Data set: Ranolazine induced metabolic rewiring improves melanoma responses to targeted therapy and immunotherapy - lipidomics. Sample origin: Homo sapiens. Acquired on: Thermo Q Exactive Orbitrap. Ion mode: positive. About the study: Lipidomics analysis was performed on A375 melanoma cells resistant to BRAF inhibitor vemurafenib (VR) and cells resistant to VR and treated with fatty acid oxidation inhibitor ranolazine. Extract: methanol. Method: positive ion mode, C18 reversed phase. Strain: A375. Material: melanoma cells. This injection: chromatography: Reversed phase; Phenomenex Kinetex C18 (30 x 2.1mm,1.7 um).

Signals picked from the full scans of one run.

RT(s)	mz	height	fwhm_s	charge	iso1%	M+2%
127	1006.7194	3.1e5	9	-	-	-
127	228.1962	2.4e5	6	-	-	-
127	377.2288	1.2e5	70	-	-	-
127	244.1911	9.5e4	5	-	-	-
127	209.1538	8.9e4	88	-	-	-
127	1008.7254	7.3e4	8	-	-	-
127	271.2271	6.4e4	23	-	-	-
127	297.1313	6.0e4	24	-	-	-
127	373.2337	6.0e4	44	-	-	-
127	399.3270	5.8e4	8	-	-	-
127	132.1433	4.1e4	9	-	-	-
127	139.0949	3.8e4	11	-	-	-
128	284.2951	2.3e5	13	-	-	-
128	329.1576	1.2e5	39	-	-	-
128	393.2982	8.2e4	10	-	-	-
128	536.4082	6.6e4	5	-	-	-
128	375.2128	5.8e4	19	-	-	-
129	393.3727	6.3e4	10	-	-	-
129	407.2392	5.9e4	29	-	-	-
129	199.1332	5.6e4	100	-	-	-
129	447.3818	5.4e4	9	-	-	-
131	221.2225	3.5e5	18	-	-	-
131	395.3890	2.6e5	11	1	34	-
131	818.5662	2.2e5	5	-	-	-
131	326.3052	1.8e5	5	-	-	-
131	283.2634	1.4e5	42	-	-	-
131	714.6065	1.2e5	8	1	55	-
131	484.2712	1.2e5	24	-	-	-
131	355.2876	1.2e5	27	-	-	-
131	497.3075	1.1e5	47	-	-	-
131	194.1179	1.1e5	127	-	-	-
131	729.4332	9.9e4	8	-	-	-
131	507.2921	9.6e4	44	-	-	-
131	279.2322	9.5e4	99	-	-	-
131	213.1488	8.7e4	92	-	-	-
131	415.1945	8.7e4	26	-	-	-
131	163.0755	8.3e4	58	-	-	-
131	251.2008	8.2e4	46	-	-	-
131	521.3082	8.2e4	44	-	-	-
131	135.0806	7.5e4	37	-	-	-
131	423.3840	7.2e4	26	-	-	-
131	507.3290	7.0e4	25	-	-	-
131	348.2018	6.5e4	49	-	-	-
131	565.3341	6.5e4	42	-	-	-
131	225.1124	6.1e4	8	-	-	-
131	159.1170	6.0e4	24	-	-	-
131	429.2606	5.4e4	6	-	-	-
131	166.0865	5.2e4	24	-	-	-
131	337.2002	5.2e4	13	-	-	-
131	199.0968	5.1e4	44	-	-	-
131	395.1681	4.9e4	24	-	-	-
132	628.1948	3.5e5	5	-	-	-
132	763.5659	3.5e5	5	1	43	-
132	134.4867	3.2e5	5	-	-	-
132	417.3686	2.0e5	11	-	-	-
132	277.2850	1.7e5	8	-	-	-
132	334.1864	1.6e5	54	-	-	-
132	741.6407	1.4e5	5	-	-	-
132	251.1644	1.3e5	57	-	-	-
132	217.1072	1.2e5	43	-	-	-
132	457.2827	1.2e5	11	-	-	-
132	297.2425	1.1e5	48	-	-	-
132	441.3079	1.1e5	10	-	-	-
132	853.5463	1.0e5	5	-	-	-
132	290.2693	1.0e5	14	-	-	-
132	241.2165	9.9e4	149	-	-	-
132	171.1381	9.8e4	25	-	-	-
132	310.3107	9.0e4	6	-	-	-
132	553.4949	8.7e4	11	-	-	-
132	151.1120	7.6e4	57	-	-	-
132	253.1800	7.6e4	61	-	-	-
132	223.1696	7.1e4	87	-	-	-
132	441.2249	6.8e4	20	-	-	-
132	419.3155	6.8e4	15	-	-	-
132	515.3342	6.8e4	11	-	-	-
132	425.2155	6.7e4	28	-	-	-
132	163.1119	6.6e4	25	-	-	-
132	201.1124	6.2e4	35	-	-	-
132	255.1957	6.2e4	50	-	-	-
132	437.2510	6.2e4	21	-	-	-
132	161.0962	6.1e4	26	-	-	-
132	239.1645	6.0e4	59	-	-	-
132	219.1382	5.8e4	35	-	-	-
132	316.1759	5.7e4	8	-	-	-
132	223.0639	5.6e4	51	-	-	-
132	213.1853	5.5e4	76	-	-	-
132	210.1338	5.3e4	5	-	-	-
132	155.0704	5.1e4	41	-	-	-
132	409.2569	5.0e4	23	-	-	-
132	173.1175	5.0e4	11	-	-	-
132	358.2223	4.9e4	18	-	-	-
132	355.2117	4.9e4	9	-	-	-
133	463.3014	2.4e5	19	1	27	-
133	493.2766	6.9e4	26	-	-	-
133	367.1730	6.4e4	33	-	-	-
133	329.1961	5.9e4	16	-	-	-
133	405.2235	5.0e4	23	-	-	-
133	149.0963	4.7e4	37	-	-	-
134	725.5676	1.5e5	8	-	-	-
134	463.2657	8.3e4	40	-	-	-
134	449.2867	7.9e4	46	-	-	-
134	323.1470	6.4e4	32	-	-	-
134	403.2799	6.2e4	16	-	-	-
134	611.5364	5.8e4	9	-	-	-
136	433.2548	1.5e5	51	-	-	-
136	403.2443	1.2e5	51	-	-	-
136	1007.6567	9.7e4	6	-	-	-
136	407.3144	7.5e4	10	-	-	-
136	283.1158	6.3e4	33	-	-	-
136	311.1472	6.1e4	35	-	-	-
136	332.2072	4.3e4	15	-	-	-
137	383.3307	1.9e5	28	-	-	-
137	473.3248	1.8e5	6	-	-	-
137	491.2971	1.7e5	49	-	-	-
137	461.2865	1.6e5	52	-	-	-
137	466.2759	1.6e5	15	-	-	-
137	495.2918	1.3e5	40	-	-	-
137	421.2546	1.3e5	53	-	-	-
137	318.1913	1.2e5	58	-	-	-
137	729.4689	1.2e5	5	-	-	-
137	423.2706	1.2e5	52	-	-	-
137	535.3238	1.2e5	49	-	-	-
137	477.2814	1.2e5	49	-	-	-
137	537.3392	1.2e5	53	-	-	-
137	362.2174	1.1e5	53	-	-	-
137	519.3280	1.0e5	54	-	-	-
137	453.2811	8.8e4	44	-	-	-
137	239.1281	8.6e4	78	-	-	-
137	295.1907	8.2e4	52	-	-	-
137	237.1852	8.1e4	98	-	-	-
137	339.1424	8.0e4	32	-	-	-
137	561.3398	7.8e4	47	-	-	-
137	487.3023	7.4e4	48	-	-	-
137	339.1796	7.3e4	38	-	-	-
137	369.1893	7.1e4	35	-	-	-
137	559.3606	7.1e4	23	-	-	-
137	265.1436	7.0e4	48	-	-	-
137	302.1967	6.9e4	32	-	-	-
137	367.2110	6.6e4	32	-	-	-
137	320.2074	6.5e4	33	-	-	-
137	304.1756	6.4e4	37	-	-	-
137	297.1696	6.3e4	51	-	-	-
137	519.2936	6.3e4	44	-	-	-
137	375.2131	6.1e4	22	-	-	-
137	255.1227	5.9e4	6	-	-	-
137	357.1900	5.7e4	30	-	-	-
137	345.2026	5.5e4	17	-	-	-
137	213.1599	5.5e4	32	-	-	-
137	260.1495	5.4e4	36	-	-	-
137	295.1530	5.1e4	10	-	-	-
137	288.1807	5.0e4	27	-	-	-
137	343.2122	4.5e4	9	-	-	-
138	1378.7838	3.2e5	4	1	74	-
138	251.1280	2.0e5	10	-	-	-
138	436.2707	1.6e5	53	-	-	-
138	581.5257	1.5e5	11	-	-	-
138	139.0391	1.4e5	5	-	-	-
138	479.2971	1.4e5	52	-	-	-
138	447.2705	1.4e5	51	-	-	-
138	475.3020	1.3e5	54	-	-	-
138	509.3081	1.2e5	37	-	-	-
138	531.3288	1.0e5	51	-	-	-
138	553.3337	1.0e5	48	-	-	-
138	181.0861	9.7e4	29	-	-	-
138	445.2551	9.4e4	47	-	-	-
138	269.1383	8.7e4	46	-	-	-
138	198.1492	8.5e4	94	-	-	-
138	311.1856	8.5e4	54	-	-	-
138	253.1436	8.2e4	54	-	-	-
138	195.1020	8.2e4	53	-	-	-
138	195.1231	8.2e4	134	-	-	-
138	418.2438	8.1e4	47	-	-	-
138	274.1651	8.0e4	43	-	-	-
138	241.1436	7.9e4	53	-	-	-
138	545.3087	7.8e4	28	-	-	-
138	177.1276	7.4e4	47	-	-	-
138	511.3233	7.4e4	40	-	-	-
138	223.1331	7.2e4	49	-	-	-
138	551.3190	7.1e4	33	-	-	-
138	455.2257	6.8e4	28	-	-	-
138	525.3020	6.8e4	26	-	-	-
138	301.1646	6.7e4	44	-	-	-
138	395.2264	6.5e4	38	-	-	-
138	527.3167	6.4e4	10	-	-	-
138	445.2334	6.3e4	29	-	-	-
138	461.2504	6.1e4	37	-	-	-
138	359.2183	5.8e4	20	-	-	-
138	197.1540	5.7e4	73	-	-	-
138	207.1383	5.6e4	42	-	-	-
138	447.2345	5.6e4	15	-	-	-
138	299.1488	5.5e4	13	-	-	-
138	281.1376	5.3e4	32	-	-	-
138	353.1954	5.3e4	9	-	-	-
138	559.3253	5.3e4	9	-	-	-
139	1175.7029	3.7e5	5	1	68	-
139	722.5334	3.1e5	9	1	47	-
139	451.2655	1.5e5	46	-	-	-
139	301.2376	1.5e5	5	-	-	-
139	129.0547	1.3e5	8	-	-	-
139	489.2816	1.1e5	48	-	-	-
139	517.3139	1.0e5	51	-	-	-
139	489.3177	1.0e5	48	-	-	-
139	241.1799	9.6e4	13	-	-	-
139	283.1540	8.0e4	62	-	-	-
139	411.1999	7.8e4	30	-	-	-
139	567.3492	7.1e4	47	-	-	-
139	402.2490	7.1e4	43	-	-	-
139	589.3700	7.0e4	44	-	-	-
139	551.3548	6.7e4	44	-	-	-
139	227.1645	6.5e4	113	-	-	-
139	563.3186	6.4e4	38	-	-	-
139	295.2271	6.2e4	86	-	-	-
139	271.1541	6.1e4	46	-	-	-
139	253.2165	5.8e4	93	-	-	-
139	595.3813	5.6e4	13	-	-	-
139	625.5522	5.3e4	14	-	-	-
139	563.3543	5.3e4	8	-	-	-
139	235.1696	5.2e4	48	-	-	-
139	448.2548	5.2e4	19	-	-	-
139	293.1748	5.1e4	6	-	-	-
139	131.1182	4.9e4	27	-	-	-
139	257.1387	4.7e4	24	-	-	-
141	429.3693	2.0e5	5	-	-	-
141	458.4206	1.6e5	6	-	-	-
141	485.2719	9.4e4	27	-	-	-
141	285.2427	5.6e4	9	-	-	-
142	368.4256	3.7e5	8	-	-	-
142	385.2950	2.2e5	6	-	-	-
142	702.2139	1.9e5	5	-	-	-
142	421.3285	1.2e5	5	-	-	-
142	391.2441	8.2e4	47	-	-	-
142	325.1631	7.3e4	27	-	-	-
142	332.3313	5.2e4	35	-	-	-
142	346.2232	5.1e4	18	-	-	-
143	550.4914	2.2e5	10	-	-	-
143	437.4358	1.9e5	11	-	-	-
143	826.5449	1.8e5	4	-	-	-
143	311.2584	8.8e4	15	-	-	-
143	365.2290	8.5e4	47	-	-	-
143	477.3181	7.4e4	48	-	-	-
143	139.1231	7.4e4	39	-	-	-
143	517.3492	7.1e4	29	-	-	-
143	454.4621	6.8e4	6	-	-	-
143	435.4201	5.3e4	9	-	-	-
143	388.2697	4.1e4	6	-	-	-
145	387.3473	3.6e5	4	-	-	-
145	369.3367	3.1e5	4	-	-	-
145	808.5127	3.0e5	5	1	71	-
145	676.4913	2.6e5	5	1	42	-
145	385.2745	2.6e5	11	-	-	-
145	857.5156	2.4e5	4	-	-	-
145	748.5485	2.1e5	20	1	47	-
145	900.5603	1.8e5	5	1	60	-
145	623.5040	1.7e5	8	-	-	-
145	321.3155	1.4e5	5	-	-	-
145	415.2442	8.3e4	53	-	-	-
145	132.1422	7.6e4	15	-	-	-
145	495.4893	6.5e4	10	-	-	-
145	595.5426	6.4e4	8	-	-	-
146	835.5330	3.7e5	6	-	-	-
146	777.5838	3.3e5	11	-	-	-
146	926.5754	1.9e5	6	-	-	-
146	649.5197	1.9e5	4	-	-	-
146	337.2738	8.1e4	18	-	-	-
146	798.5594	6.9e4	8	-	-	-
147	834.5284	3.3e5	5	-	-	-
147	563.5031	1.9e5	6	1	41	-
147	523.4718	1.9e5	6	-	-	-
147	638.4766	1.5e5	5	-	-	-
147	774.5649	1.2e5	19	-	-	-
147	883.5316	9.1e4	8	-	-	-
147	147.1574	8.1e4	66	-	-	-
148	589.5196	3.6e5	5	-	-	-
148	419.3157	3.5e5	17	1	31	-
148	748.5131	3.4e5	5	-	-	-
148	861.5463	1.8e5	8	1	56	-
148	669.4481	1.4e5	11	-	-	-
148	636.4973	1.3e5	13	-	-	-
148	734.5334	1.1e5	9	-	-	-
148	501.3562	7.9e4	6	-	-	-
148	387.2492	4.2e4	10	-	-	-
150	613.5195	2.7e5	5	-	-	-
150	774.5289	2.6e5	4	-	-	-
150	736.5116	2.6e5	6	-	-	-
150	417.2597	1.3e5	52	-	-	-
150	405.2596	8.6e4	70	-	-	-
150	477.3697	6.9e4	9	-	-	-
150	503.3336	6.4e4	46	-	-	-
150	373.2336	6.3e4	15	-	-	-
150	446.3114	4.7e4	13	-	-	-
151	690.5068	3.3e5	5	1	42	-
151	702.5083	3.3e5	13	-	-	-
151	784.5115	2.7e5	5	1	51	-
151	824.5426	1.3e5	5	-	-	-
151	753.5248	1.1e5	9	-	-	-
151	623.5725	1.1e5	14	-	-	-
151	443.2762	7.1e4	51	-	-	-
152	911.5618	2.3e5	11	-	-	-
152	433.3314	1.2e5	9	-	-	-
152	858.5228	1.0e5	11	-	-	-
152	593.3654	9.0e4	44	-	-	-
153	698.4997	3.6e5	6	1	49	55
153	519.3684	2.3e5	13	1	39	-
153	663.3660	1.9e5	8	-	-	-
153	413.3262	1.1e5	11	-	-	-
153	533.3087	9.2e4	49	-	-	-
153	803.5995	8.9e4	6	-	-	-
153	214.1439	5.0e4	11	-	-	-
153	432.2595	4.9e4	9	-	-	-
155	913.5782	2.2e5	9	1	56	-
155	821.6364	2.1e5	8	-	-	-
155	868.5892	2.0e5	8	-	-	-
155	726.5052	1.5e5	11	-	-	-
155	851.5634	1.4e5	5	-	-	-
155	615.5355	1.3e5	10	-	-	-
155	533.3444	1.1e5	48	-	-	-
155	501.3181	7.3e4	47	-	-	-
155	577.3702	7.2e4	48	-	-	-
155	850.5581	6.9e4	9	-	-	-
155	223.0970	6.8e4	112	-	-	-
155	457.2918	6.4e4	15	-	-	-
155	197.1539	4.9e4	8	-	-	-
156	459.3067	6.2e4	49	-	-	-
156	132.1435	5.9e4	13	-	-	-
157	723.4872	3.4e5	5	-	-	-
157	716.5234	3.1e5	10	-	-	-
157	340.3576	2.7e5	5	-	-	-
157	219.1744	2.5e5	5	-	-	-
157	617.5500	2.4e5	6	-	-	-
157	662.5113	2.3e5	8	-	-	-
157	479.4828	1.9e5	6	-	-	-
157	418.2595	1.7e5	53	-	-	-
157	647.4215	1.6e5	10	-	-	-
157	366.3732	1.6e5	5	-	-	-
157	894.6049	1.5e5	6	-	-	-
157	359.2054	1.2e5	53	-	-	-
157	473.2864	1.1e5	51	-	-	-
157	496.5090	9.9e4	8	-	-	-
157	477.4671	9.5e4	6	-	-	-
157	641.5515	9.4e4	5	-	-	-
157	503.2974	9.1e4	49	-	-	-
157	918.6053	9.0e4	5	-	-	-
157	575.3558	7.5e4	47	-	-	-
157	445.2914	7.4e4	27	-	-	-
157	419.2757	6.7e4	49	-	-	-
159	688.5265	2.9e5	8	-	-	-
159	688.4929	2.1e5	5	1	51	-
159	736.5893	1.6e5	9	-	-	-
159	427.3784	1.5e5	5	-	-	-
159	760.5873	1.5e5	8	-	-	-
159	255.1593	9.1e4	62	-	-	-
159	285.1698	8.4e4	51	-	-	-
159	159.1169	8.0e4	21	-	-	-
160	725.5569	3.6e5	4	-	-	-
160	505.4004	3.4e5	6	1	26	-
160	643.5647	2.5e5	4	-	-	-
160	861.6677	1.9e5	11	-	-	-
160	707.4558	1.8e5	8	-	-	-
160	920.6211	1.5e5	8	-	-	-
160	847.6538	1.4e5	9	-	-	-
160	325.2010	1.1e5	59	-	-	-
160	665.6207	1.0e5	6	-	-	-
160	139.1119	7.9e4	56	-	-	-
161	1440.8926	2.6e5	5	-	-	-
162	678.5425	3.7e5	5	-	-	-
162	950.7306	2.8e5	8	-	-	-
162	714.5063	2.8e5	8	1	40	-
162	835.6532	2.7e5	9	1	68	-
162	1436.0586	2.2e5	5	1	65	-
162	711.4934	2.0e5	6	-	-	-
162	1484.9377	1.9e5	6	-	-	-
162	343.2959	8.7e4	64	-	-	-
162	269.1749	8.5e4	61	-	-	-
164	828.5502	3.2e5	5	-	-	-
164	770.5128	2.9e5	5	-	-	-
164	1476.1021	2.5e5	5	-	-	-
164	1451.0892	2.4e5	5	-	-	-
164	183.1360	2.2e5	5	-	-	-
164	828.6213	2.1e5	6	-	-	-
164	679.4494	2.0e5	6	-	-	-
164	923.6856	1.9e5	6	-	-	-
164	937.7001	1.3e5	8	-	-	-
164	1424.0702	1.1e5	5	-	-	-
164	177.1274	7.6e4	5	-	-	-
164	376.2327	7.5e4	61	-	-	-
165	682.5618	3.3e5	4	1	49	-
165	752.5214	2.4e5	8	-	-	-
165	858.5988	2.3e5	8	-	-	-
165	899.6836	2.1e5	5	1	64	-
165	910.6310	1.8e5	13	-	-	-
165	633.5813	1.5e5	10	-	-	-
165	913.7009	1.4e5	8	-	-	-
165	336.2017	9.7e4	63	-	-	-
167	1450.1208	2.2e5	8	-	-	-
167	575.5026	2.1e5	5	-	-	-
167	1499.0861	1.2e5	5	-	-	-
169	865.6949	3.7e5	6	-	-	-
169	816.5875	3.4e5	5	1	59	-
169	1485.9487	3.3e5	5	1	65	-
169	625.5187	1.7e5	6	-	-	-
